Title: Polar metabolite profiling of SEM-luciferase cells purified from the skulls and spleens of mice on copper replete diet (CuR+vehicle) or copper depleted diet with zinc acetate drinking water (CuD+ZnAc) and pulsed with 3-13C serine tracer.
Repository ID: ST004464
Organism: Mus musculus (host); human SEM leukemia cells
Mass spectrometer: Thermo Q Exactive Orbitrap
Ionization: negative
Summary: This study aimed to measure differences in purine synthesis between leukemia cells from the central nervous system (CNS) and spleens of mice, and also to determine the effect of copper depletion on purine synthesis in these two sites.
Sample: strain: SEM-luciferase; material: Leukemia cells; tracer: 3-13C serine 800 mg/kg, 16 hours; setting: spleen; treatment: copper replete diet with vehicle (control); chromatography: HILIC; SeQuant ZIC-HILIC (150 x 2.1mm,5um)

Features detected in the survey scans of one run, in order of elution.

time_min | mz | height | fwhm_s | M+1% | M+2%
15.39 | 410.939 | 6.6e5 | 7 | - | -
15.39 | 319.970 | 3.2e5 | 18 | - | -
15.39 | 102.742 | 2.8e5 | 22 | - | -
15.39 | 126.986 | 2.8e5 | 21 | - | -
15.39 | 197.978 | 2.6e5 | 66 | - | -
15.39 | 197.980 | 2.4e5 | 13 | - | -
15.39 | 324.977 | 1.6e5 | 13 | - | -
15.39 | 530.910 | 1.5e5 | 14 | - | -
15.41 | 101.025 | 2.9e6 | 22 | - | -
15.41 | 112.988 | 5.9e5 | 28 | - | -
15.41 | 105.976 | 2.5e5 | 20 | - | -
15.41 | 379.052 | 1.6e5 | 18 | - | -
15.43 | 117.020 | 1.4e6 | 40 | - | -
15.43 | 322.981 | 1.3e6 | 25 | - | -
15.43 | 823.935 | 2.8e5 | 15 | 69 | 37
15.43 | 154.051 | 1.4e5 | 26 | - | -
15.45 | 96.970 | 2.1e6 | 5 | - | -
15.45 | 292.983 | 3.1e5 | 21 | - | -
15.45 | 511.888 | 2.6e5 | 20 | - | -
15.45 | 410.741 | 1.5e5 | 21 | - | -
15.47 | 89.025 | 1.2e6 | 54 | - | -
15.47 | 167.994 | 1.7e5 | 26 | - | -
15.49 | 129.020 | 3.6e6 | 13 | - | -
15.51 | 125.900 | 1.9e5 | 13 | - | -
15.57 | 245.954 | 3.2e5 | 20 | - | -
15.59 | 444.949 | 4.4e5 | 23 | 25 | -
15.59 | 228.999 | 1.4e5 | 15 | - | -
15.63 | 101.025 | 2.6e6 | 7 | - | -
15.67 | 141.002 | 1.1e6 | 16 | 7 | -
15.67 | 184.992 | 2.8e5 | 20 | - | -
15.67 | 335.009 | 2.5e5 | 20 | - | -
15.69 | 382.966 | 8.1e5 | 21 | - | -
15.69 | 197.979 | 2.1e5 | 5 | - | -
15.69 | 227.998 | 1.6e5 | 16 | - | -
15.71 | 271.988 | 1.8e6 | 16 | - | -
15.71 | 225.005 | 3.3e5 | 33 | - | -
15.77 | 96.970 | 1.9e6 | 9 | - | -
15.77 | 444.967 | 4.2e5 | 19 | 21 | -
15.77 | 272.991 | 1.8e5 | 16 | - | -
15.81 | 187.025 | 1.7e5 | 80 | - | -
15.82 | 116.983 | 2.0e5 | 56 | - | -
15.84 | 105.019 | 1.1e6 | 6 | - | -
15.84 | 210.973 | 1.9e5 | 87 | - | -
15.86 | 127.004 | 1.4e6 | 11 | - | -
15.88 | 175.018 | 1.5e5 | 53 | - | -
15.90 | 80.965 | 1.4e6 | 40 | - | -
15.92 | 105.020 | 1.2e6 | 26 | - | -
15.92 | 94.984 | 1.6e5 | 36 | - | -
15.94 | 194.906 | 2.3e6 | 66 | - | -
15.94 | 125.900 | 1.5e5 | 23 | - | -
15.98 | 288.950 | 2.1e5 | 59 | - | -
15.98 | 779.964 | 2.0e5 | 28 | - | -
16.00 | 389.477 | 3.8e5 | 27 | 38 | -
16.04 | 272.884 | 5.5e5 | 59 | - | -
16.06 | 112.988 | 4.6e5 | 7 | - | -
16.06 | 195.906 | 3.4e5 | 63 | - | -
16.06 | 570.999 | 1.4e5 | 47 | - | -
16.08 | 129.020 | 3.7e6 | 31 | - | -
16.08 | 101.025 | 2.6e6 | 9 | - | -
16.08 | 123.999 | 2.5e6 | 59 | - | -
16.08 | 127.004 | 1.4e6 | 39 | - | -
16.08 | 367.053 | 2.5e5 | 52 | - | -
16.08 | 365.974 | 2.1e5 | 19 | - | -
16.10 | 250.948 | 2.1e5 | 108 | - | -
16.10 | 125.900 | 1.6e5 | 15 | - | -
16.16 | 328.926 | 2.2e5 | 88 | - | -
16.20 | 197.996 | 1.7e5 | 14 | - | -
16.24 | 101.025 | 2.6e6 | 27 | - | -
16.24 | 155.000 | 9.4e5 | 18 | - | -
16.24 | 112.988 | 4.7e5 | 11 | - | -
16.24 | 353.976 | 3.4e5 | 19 | 13 | -
16.24 | 125.900 | 1.9e5 | 27 | - | -
16.29 | 155.000 | 8.1e5 | 14 | - | -
16.29 | 231.975 | 2.2e5 | 31 | - | -
16.33 | 381.989 | 2.9e5 | 19 | - | -
16.45 | 197.978 | 1.9e5 | 38 | - | -
16.47 | 129.020 | 3.4e6 | 61 | - | -
16.47 | 261.967 | 2.9e5 | 19 | - | -
16.53 | 235.954 | 2.9e5 | 45 | - | -
16.53 | 406.904 | 1.4e5 | 90 | - | -
16.57 | 112.988 | 4.6e5 | 11 | - | -
16.59 | 313.932 | 2.5e5 | 38 | - | -
16.61 | 105.020 | 1.1e6 | 20 | - | -
16.61 | 155.000 | 7.7e5 | 24 | - | -
16.61 | 208.935 | 1.8e5 | 76 | - | -
16.61 | 134.865 | 1.7e5 | 44 | - | -
16.63 | 254.016 | 4.9e5 | 53 | - | -
16.63 | 197.980 | 1.9e5 | 13 | - | -
16.69 | 117.020 | 1.2e6 | 9 | - | -
16.71 | 105.020 | 1.1e6 | 8 | - | -
16.73 | 197.978 | 1.9e5 | 53 | - | -
16.73 | 236.005 | 1.7e5 | 33 | - | -
16.75 | 127.004 | 1.3e6 | 17 | - | -
16.75 | 226.997 | 3.2e5 | 67 | - | -
16.77 | 401.961 | 3.7e5 | 19 | - | -
16.80 | 132.868 | 2.5e5 | 52 | - | -
16.82 | 111.009 | 1.5e6 | 38 | - | -
16.82 | 117.020 | 1.2e6 | 33 | - | -
16.82 | 89.025 | 1.1e6 | 75 | - | -
16.82 | 105.020 | 1.1e6 | 8 | - | -
16.82 | 295.886 | 4.5e5 | 44 | - | -
16.82 | 297.884 | 3.6e5 | 42 | - | -
16.84 | 228.994 | 1.4e5 | 50 | - | -
16.88 | 112.988 | 5.0e5 | 19 | - | -
16.96 | 106.996 | 3.7e6 | 19 | - | -
17.00 | 155.000 | 6.3e5 | 5 | - | -
17.06 | 112.988 | 4.4e5 | 7 | - | -
17.08 | 80.965 | 1.4e6 | 11 | - | -
17.18 | 125.901 | 2.1e5 | 7 | - | -
17.22 | 100.986 | 1.2e6 | 33 | - | -
17.22 | 105.020 | 1.1e6 | 31 | - | -
17.22 | 99.009 | 1.0e6 | 25 | - | -
17.26 | 125.900 | 2.2e5 | 55 | - | -
17.28 | 112.988 | 4.4e5 | 12 | - | -
